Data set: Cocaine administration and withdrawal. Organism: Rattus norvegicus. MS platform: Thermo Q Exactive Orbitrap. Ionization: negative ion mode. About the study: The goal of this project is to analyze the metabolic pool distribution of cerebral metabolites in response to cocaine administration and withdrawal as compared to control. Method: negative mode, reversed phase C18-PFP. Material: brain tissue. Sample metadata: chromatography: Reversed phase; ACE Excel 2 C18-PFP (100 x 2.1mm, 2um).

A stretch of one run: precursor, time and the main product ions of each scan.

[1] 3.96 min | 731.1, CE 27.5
675.9 100
668.4 38
715.7 22
709.0 14
669.2 12
713.4 11
712.2 10
719.1 10
294.0 10
701.5 9
518.9 7
424.1 7
722.6 7
349.2 6
688.2 6
502.2 5
698.2 4
269.7 3

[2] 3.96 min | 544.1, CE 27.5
531.9 100
529.2 100
523.2 57
534.3 37
526.1 14
532.7 10
535.1 10
432.2 5
525.0 4
484.2 4
519.7 4
498.9 3
530.0 3

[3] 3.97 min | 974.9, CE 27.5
958.8 100
964.8 73
955.0 42
959.7 40
953.0 23
955.8 22
842.0 15
963.1 15
948.9 15
349.2 13
965.7 10
952.2 9
942.7 8
949.6 7
962.5 6
900.9 5
894.2 5
918.7 4

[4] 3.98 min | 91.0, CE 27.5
91.0 100
71.0 9
89.0 5
59.1 5

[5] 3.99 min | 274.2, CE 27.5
230.2 100
231.2 14
200.0 6

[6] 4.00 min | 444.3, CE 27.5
400.2 100
426.2 87
315.2 63
314.2 45
401.2 29
427.2 29
225.0 18
128.0 17
382.2 12
146.0 12
316.2 11
181.0 10
356.3 7
226.0 5
297.0 5
271.2 4
338.3 3
425.2 3

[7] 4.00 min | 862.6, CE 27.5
818.4 100
850.7 24
766.2 24
487.3 15
838.8 15
819.1 15
788.3 14
845.3 12
840.7 11
844.5 10
839.5 10
846.8 9
472.5 8
836.0 7
775.7 6
816.8 6
812.3 6
813.0 5

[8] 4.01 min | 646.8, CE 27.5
613.6 100
631.4 11
609.0 7
487.3 4
614.6 4
633.5 4
472.3 4
488.2 3
636.0 2
276.2 2
629.3 2

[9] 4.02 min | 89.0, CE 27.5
88.9 100
88.0 3

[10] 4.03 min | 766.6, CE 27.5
756.3 100
751.5 77
725.7 56
741.7 52
735.7 51
746.3 41
745.5 38
750.3 29
752.2 23
742.5 21
697.3 20
687.4 19
729.7 16
732.0 13
754.3 8
726.5 7
744.2 7
711.8 7

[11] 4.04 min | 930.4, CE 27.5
886.2 100
912.4 36
889.4 20
843.3 15
876.2 15
918.2 13
887.1 11
890.1 11
913.2 11
487.1 10
890.8 9
880.0 9
919.0 8
880.7 8
844.1 8
909.1 7
908.2 7
914.6 6

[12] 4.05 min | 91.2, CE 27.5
91.0 100
71.0 8
59.0 5
89.0 4
